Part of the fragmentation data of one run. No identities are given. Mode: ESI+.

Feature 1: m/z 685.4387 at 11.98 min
#1 559.5206 / 62
#2 615.4995 / 37
#3 670.7868 / 68
#4 671.1238 / 61
#5 671.7943 / 31
#6 682.4133 / 37
#7 683.4094 / 42
#8 685.4377 / 999

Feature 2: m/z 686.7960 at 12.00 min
#1 394.2469 / 24
#2 409.2632 / 18
#3 423.2651 / 19
#4 559.5257 / 24
#5 615.4962 / 92
#6 616.5026 / 37
#7 670.8018 / 18
#8 671.1215 / 34
#9 671.4464 / 23
#10 686.7985 / 999

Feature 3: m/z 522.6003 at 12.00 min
#1 521.3048 / 37
#2 522.5977 / 999

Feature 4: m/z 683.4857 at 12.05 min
#1 90.9759 / 43
#2 615.4971 / 999
#3 616.5016 / 427
#4 617.5060 / 104
#5 670.7881 / 41

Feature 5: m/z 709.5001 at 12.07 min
#1 90.9769 / 61
#2 641.4161 / 42
#3 641.5146 / 999
#4 642.5180 / 418
#5 643.5203 / 67
#6 686.7949 / 79
#7 687.1370 / 130
#8 687.4658 / 75
#9 687.8021 / 57
#10 705.8013 / 59
#11 706.1430 / 52
#12 706.4669 / 73

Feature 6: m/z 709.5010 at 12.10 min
#1 641.5123 / 999
#2 642.5175 / 493
#3 643.5178 / 45
#4 686.8022 / 59
#5 687.1434 / 89
#6 705.7977 / 69
#7 706.1330 / 90
#8 706.4684 / 81

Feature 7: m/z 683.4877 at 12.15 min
#1 447.2986 / 40
#2 615.4957 / 999
#3 616.5009 / 344
#4 617.5056 / 80
#5 681.4329 / 64

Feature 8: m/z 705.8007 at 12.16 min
#1 533.3389 / 51
#2 641.5109 / 585
#3 642.5149 / 137
#4 686.8068 / 75
#5 687.1356 / 77
#6 690.4714 / 54
#7 705.7998 / 999

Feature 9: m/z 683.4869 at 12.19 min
#1 467.3143 / 79
#2 615.4984 / 999
#3 616.5001 / 358
#4 617.4954 / 84
#5 681.4158 / 70

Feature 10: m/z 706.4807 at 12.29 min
#1 641.5182 / 99
#2 690.4577 / 58
#3 706.4828 / 999

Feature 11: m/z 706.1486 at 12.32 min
#1 380.2488 / 32
#2 641.5087 / 36
#3 706.1469 / 999

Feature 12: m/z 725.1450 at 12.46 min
#1 148.9967 / 103
#2 685.4337 / 176
#3 686.4446 / 84
#4 706.1493 / 105
#5 706.4839 / 102
#6 706.8287 / 60
#7 721.4769 / 58
#8 722.4645 / 51
#9 725.1452 / 999

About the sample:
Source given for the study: food metagenome
Acquired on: maXis
Study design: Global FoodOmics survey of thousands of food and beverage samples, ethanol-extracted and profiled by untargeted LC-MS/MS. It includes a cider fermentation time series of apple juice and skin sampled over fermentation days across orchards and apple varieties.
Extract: ethanol-water
Method: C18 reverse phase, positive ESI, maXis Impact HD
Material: food
Study: GFOP - Food - Plate1-26;28
Keywords: Food, Global FoodOmics, GFOP, Beverage
